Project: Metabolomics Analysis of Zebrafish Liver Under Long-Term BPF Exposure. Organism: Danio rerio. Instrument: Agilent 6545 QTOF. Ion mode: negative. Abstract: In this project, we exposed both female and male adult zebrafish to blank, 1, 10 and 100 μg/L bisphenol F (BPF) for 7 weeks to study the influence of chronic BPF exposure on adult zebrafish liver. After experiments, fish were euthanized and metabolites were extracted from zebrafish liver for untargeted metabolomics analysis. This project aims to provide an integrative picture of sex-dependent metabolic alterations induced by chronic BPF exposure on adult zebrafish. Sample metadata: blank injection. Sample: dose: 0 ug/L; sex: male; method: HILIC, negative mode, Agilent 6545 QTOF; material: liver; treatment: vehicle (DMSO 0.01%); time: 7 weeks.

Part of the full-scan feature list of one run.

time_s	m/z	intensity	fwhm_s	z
29	119.0	1.1e4	4	-
32	119.0	1.1e4	5	-
37	270.9	8.1e2	3	-
38	143.1	5.1e2	5	-
38	293.2	4.5e2	6	-
41	89.0	9.9e2	17	-
41	343.1	5.1e2	13	-
42	208.9	7.9e2	15	-
42	143.1	4.7e2	10	-
43	336.9	1.6e3	15	-
43	169.1	7.0e2	17	-
44	136.0	4.6e2	10	-
44	210.9	4.3e2	14	-
46	171.0	7.2e2	17	-
47	485.1	4.4e2	15	-
48	104.0	2.1e3	19	-
48	396.9	4.4e2	14	-
49	154.9	5.8e2	15	-
50	173.0	3.4e3	17	1
50	414.9	5.0e2	13	-
50	474.8	4.6e2	12	-
51	258.9	5.8e2	16	-
52	83.0	6.4e2	17	-
55	865.5	3.0e5	5	1
55	509.3	1.1e5	6	1
55	489.3	4.5e3	6	1
55	507.3	9.5e2	5	-
55	495.3	5.7e2	5	-
55	525.3	4.8e2	5	-
55	849.6	4.8e2	12	-
56	473.3	7.3e3	7	1
56	298.9	1.5e3	7	-
56	773.5	1.2e3	5	1
56	535.3	7.5e2	7	-
56	465.3	7.0e2	4	-
56	286.0	5.2e2	6	-
57	311.2	1.4e4	6	1
57	325.2	1.4e4	6	1
57	328.2	9.8e3	3	-
57	339.2	7.4e3	6	1
57	265.1	4.7e3	7	1
57	297.2	4.3e3	6	1
57	793.6	1.7e3	5	1
57	747.5	1.2e3	13	-
57	777.6	1.1e3	5	1
57	279.2	8.7e2	7	-
57	590.4	8.7e2	6	-
57	749.6	8.4e2	8	1
58	321.2	3.3e3	6	1
58	719.5	7.5e2	4	-
58	434.2	7.1e2	6	-
58	591.4	6.6e2	8	-
58	315.1	6.2e2	6	-
59	327.2	1.6e5	5	1
59	283.3	8.8e4	6	1
59	834.5	1.2e4	6	1
59	605.4	7.2e3	6	1
59	362.2	4.5e3	7	1
59	309.3	3.1e3	5	1
59	229.1	1.4e3	6	-
59	307.3	1.1e3	5	-
59	832.5	1.1e3	6	1
59	349.3	8.7e2	6	-
59	370.0	8.1e2	7	-
59	911.6	7.9e2	6	-
59	331.3	7.2e2	6	-
59	524.3	7.1e2	6	-
59	408.2	7.0e2	6	-
59	860.5	5.8e2	6	1
59	820.5	5.6e2	6	-
59	143.1	5.1e2	9	-
59	321.2	4.3e2	6	-
59	862.6	4.3e2	10	-
60	255.2	1.7e5	7	1
60	249.0	4.7e4	27	1
60	281.2	4.2e4	7	1
60	279.2	3.6e4	6	1
60	883.5	2.0e4	6	1
60	301.2	1.6e4	7	1
60	885.6	1.6e4	6	1
60	806.5	6.9e3	6	1
60	303.2	5.9e3	7	1
60	881.5	5.1e3	6	1
60	454.2	2.5e3	5	1
60	857.5	1.6e3	6	1
60	909.5	1.2e3	6	1
60	855.5	1.1e3	7	1
60	907.5	9.1e2	6	1
60	879.5	4.8e2	5	-
61	429.4	3.8e4	5	1
61	697.3	5.3e3	5	1
61	277.2	1.4e3	8	-
61	535.5	1.4e3	5	-
61	378.2	1.1e3	7	-
61	555.3	6.7e2	6	-
61	309.2	6.5e2	8	-
61	297.2	6.5e2	7	-
61	299.3	5.3e2	5	-
61	310.2	5.3e2	9	-
61	445.4	4.9e2	5	-
